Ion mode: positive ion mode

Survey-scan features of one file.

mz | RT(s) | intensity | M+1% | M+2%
381.064 | 57 | 4.8e3 | - | -
382.086 | 57 | 1.2e3 | - | -
383.085 | 57 | 9.3e2 | 17 | -
723.208 | 57 | 7.8e2 | - | -
365.110 | 57 | 6.4e2 | 14 | -
707.224 | 57 | 1.6e2 | - | -
263.021 | 57 | 7.0e2 | - | -
460.209 | 57 | 4.2e2 | - | -
859.141 | 58 | 2.0e2 | - | -
118.089 | 58 | 2.5e2 | - | -
517.013 | 59 | 2.8e2 | - | -
277.038 | 59 | 2.6e2 | - | -
585.116 | 59 | 1.4e2 | - | -
242.994 | 60 | 7.5e2 | - | -
484.122 | 79 | 2.4e2 | - | -
118.088 | 79 | 2.3e2 | - | -
150.063 | 85 | 2.0e2 | 11 | -
242.997 | 89 | 3.1e2 | - | -
169.018 | 89 | 2.5e2 | 11 | -
139.006 | 92 | 2.2e2 | - | -
129.022 | 93 | 2.4e2 | - | -
438.983 | 93 | 1.6e2 | - | -
337.095 | 100 | 2.6e2 | - | -
643.179 | 108 | 8.2e2 | 28 | -
322.088 | 108 | 7.6e2 | 35 | -
130.054 | 108 | 2.0e2 | - | -
330.069 | 109 | 1.2e2 | - | -
332.141 | 109 | 3.6e2 | - | -
113.036 | 110 | 3.6e2 | 9 | -
182.083 | 112 | 8.7e2 | - | -
613.168 | 112 | 5.8e2 | - | -
165.057 | 112 | 5.0e2 | - | -
136.078 | 112 | 3.1e2 | 15 | -
307.085 | 113 | 4.9e2 | - | -
101.025 | 113 | 1.8e2 | - | -
346.066 | 114 | 1.3e2 | - | -
132.103 | 117 | 4.6e2 | 10 | -
349.082 | 117 | 1.5e2 | - | -
348.074 | 117 | 9.3e2 | - | -
269.113 | 118 | 8.9e2 | - | -
132.101 | 122 | 6.9e2 | - | -
152.061 | 122 | 2.7e2 | - | -
284.104 | 122 | 1.4e2 | - | -
346.122 | 126 | 1.3e2 | - | -
160.081 | 135 | 1.2e2 | - | -
247.133 | 147 | 1.2e2 | - | -
167.095 | 152 | 2.0e2 | - | -
121.088 | 153 | 1.6e2 | - | -
434.166 | 155 | 2.1e2 | - | -
281.156 | 159 | 2.0e2 | - | -
219.140 | 162 | 2.7e2 | - | -
220.123 | 163 | 5.3e2 | - | -
404.155 | 166 | 1.8e2 | - | -
219.054 | 167 | 4.0e2 | - | -
259.049 | 171 | 1.7e2 | - | -
474.177 | 175 | 9.4e2 | 27 | -
319.145 | 176 | 1.6e2 | - | -
298.103 | 182 | 1.7e2 | - | -
501.132 | 184 | 2.5e2 | - | -
235.147 | 185 | 1.8e2 | - | -
448.197 | 188 | 1.3e3 | - | -
205.102 | 191 | 4.7e2 | - | -
189.079 | 191 | 1.8e2 | - | -
307.172 | 193 | 2.7e2 | - | -
561.249 | 195 | 5.1e2 | - | -
359.237 | 197 | 1.6e2 | - | -
338.093 | 198 | 2.2e2 | - | -
231.174 | 199 | 2.8e2 | - | -
464.183 | 202 | 2.2e2 | - | -
611.170 | 210 | 2.1e2 | - | -
438.192 | 214 | 2.9e2 | - | -
580.148 | 216 | 2.8e2 | - | -
582.157 | 216 | 3.2e3 | 26 | -
1162.307 | 216 | 3.7e2 | - | -
436.180 | 217 | 4.9e2 | - | -
613.139 | 217 | 2.0e2 | - | -
693.087 | 217 | 1.2e2 | - | -
438.191 | 218 | 3.4e2 | - | -
177.060 | 219 | 2.2e2 | - | -
401.163 | 222 | 1.8e2 | - | -
581.154 | 223 | 2.1e3 | - | -
595.172 | 226 | 3.3e2 | - | -
408.182 | 226 | 1.5e2 | - | -
581.113 | 227 | 9.8e3 | - | -
1741.366 | 227 | 6.7e2 | 75 | 41
1161.316 | 227 | 6.2e2 | 52 | -
1214.219 | 227 | 1.6e2 | 94 | -
582.158 | 228 | 5.2e3 | 23 | 5
563.143 | 228 | 4.7e2 | 29 | -
293.124 | 228 | 1.5e2 | - | -
579.141 | 228 | 3.5e2 | - | -
406.171 | 228 | 2.8e2 | 23 | -
580.149 | 230 | 3.9e2 | - | -
603.140 | 230 | 1.2e2 | - | -
613.143 | 231 | 2.8e2 | - | -
1145.310 | 232 | 2.9e2 | 64 | -
566.161 | 233 | 3.3e3 | 25 | 6
1709.362 | 233 | 1.2e2 | - | -
1130.323 | 233 | 1.2e2 | - | -
612.172 | 235 | 5.2e3 | 23 | 6
449.113 | 235 | 6.4e2 | 23 | -
610.161 | 235 | 4.1e2 | - | -
1221.335 | 235 | 3.6e2 | - | -
664.081 | 235 | 1.8e2 | - | -
643.154 | 236 | 2.4e2 | - | -
609.156 | 236 | 2.3e2 | - | -
665.089 | 236 | 1.4e2 | - | -
1275.237 | 236 | 1.4e2 | - | -
633.154 | 236 | 1.2e2 | - | -
727.217 | 238 | 4.1e2 | - | -
175.152 | 239 | 1.3e2 | - | -
595.171 | 240 | 5.1e2 | 33 | 10
337.061 | 241 | 2.9e2 | - | -
652.816 | 241 | 1.8e2 | - | -
245.189 | 242 | 2.6e2 | - | -
1183.242 | 243 | 1.7e2 | - | -
566.160 | 244 | 5.8e3 | 21 | -
547.147 | 244 | 9.0e2 | 29 | -
1693.397 | 244 | 7.3e2 | 94 | -
1129.320 | 244 | 6.3e2 | 53 | -
727.220 | 245 | 1.6e2 | 43 | -
956.148 | 245 | 1.3e2 | - | -
340.078 | 245 | 6.7e2 | - | -
611.167 | 246 | 2.6e2 | - | -
450.115 | 247 | 1.2e3 | 22 | -
448.108 | 247 | 2.1e2 | - | -
773.204 | 249 | 1.2e3 | 41 | 12
587.144 | 249 | 1.6e2 | 25 | -
547.148 | 250 | 6.1e2 | 30 | -
625.147 | 250 | 1.2e2 | - | -
595.173 | 250 | 8.0e2 | - | -
236.184 | 254 | 6.3e2 | - | -
596.175 | 257 | 5.5e3 | 22 | 6
1242.243 | 257 | 2.2e2 | - | -
433.116 | 257 | 8.5e2 | 24 | -
648.083 | 257 | 2.6e2 | - | -
1243.262 | 257 | 2.4e2 | - | -
1211.318 | 257 | 1.2e2 | - | -
649.096 | 258 | 1.9e2 | - | -
480.226 | 259 | 1.2e3 | 29 | -
579.178 | 261 | 7.6e2 | 31 | -
815.236 | 261 | 7.5e2 | 36 | -
757.209 | 263 | 4.7e3 | 35 | 10
179.076 | 263 | 3.0e2 | - | -
197.089 | 263 | 1.8e2 | - | -
395.100 | 263 | 1.4e2 | - | -
105.035 | 263 | 1.3e2 | - | -
482.243 | 264 | 8.6e2 | - | -
787.214 | 265 | 9.7e3 | 34 | 9
626.186 | 265 | 5.7e3 | 22 | 6
678.104 | 265 | 1.6e2 | - | -
647.164 | 265 | 1.5e2 | - | -
819.214 | 265 | 1.2e2 | 54 | -
678.090 | 266 | 2.0e2 | - | -
679.108 | 266 | 1.4e2 | 35 | -
480.225 | 266 | 1.0e3 | - | -
535.147 | 267 | 1.6e3 | 31 | -
496.224 | 269 | 1.2e2 | - | -
580.171 | 269 | 1.4e2 | - | -
801.230 | 270 | 1.9e2 | - | -
609.152 | 271 | 4.4e2 | - | -
683.151 | 271 | 3.9e3 | 29 | 9
653.141 | 271 | 5.5e2 | 33 | -
682.147 | 271 | 2.4e2 | - | -
565.168 | 271 | 1.6e2 | - | -
715.142 | 272 | 3.3e2 | 31 | -
565.161 | 272 | 1.4e2 | - | -
595.173 | 272 | 8.6e2 | 28 | -
433.115 | 273 | 1.2e3 | 23 | 6
757.209 | 274 | 2.0e3 | 39 | 11
609.191 | 274 | 1.4e2 | - | -
579.177 | 275 | 6.3e2 | 30 | -
787.220 | 276 | 2.2e3 | 37 | 12
581.160 | 277 | 4.4e2 | 34 | -
347.173 | 277 | 2.9e2 | - | -
163.139 | 277 | 1.2e2 | - | -
639.161 | 278 | 2.0e3 | 31 | 8
339.075 | 278 | 3.6e2 | - | -
669.170 | 279 | 6.9e3 | 30 | 8
503.199 | 279 | 3.1e2 | - | -
1337.338 | 279 | 2.9e2 | 60 | -
593.156 | 279 | 2.8e2 | - | -
609.201 | 280 | 1.2e2 | - | -
463.125 | 283 | 1.5e3 | 27 | -
449.104 | 284 | 2.9e3 | - | -
450.116 | 284 | 8.0e2 | - | -
287.061 | 284 | 1.6e2 | - | -
339.082 | 285 | 1.7e2 | - | -
479.120 | 286 | 4.9e2 | 27 | -
321.068 | 286 | 2.5e2 | - | -
823.220 | 290 | 1.9e2 | - | -
855.161 | 290 | 1.5e2 | - | -
802.237 | 291 | 7.3e3 | 23 | -
741.212 | 291 | 3.2e3 | 34 | 11
805.227 | 291 | 1.5e2 | - | -
1601.408 | 291 | 1.4e2 | 78 | -
772.225 | 293 | 6.8e3 | 23 | 6
793.207 | 293 | 1.7e2 | - | -
655.194 | 294 | 6.7e2 | - | -
347.081 | 294 | 2.3e2 | - | -
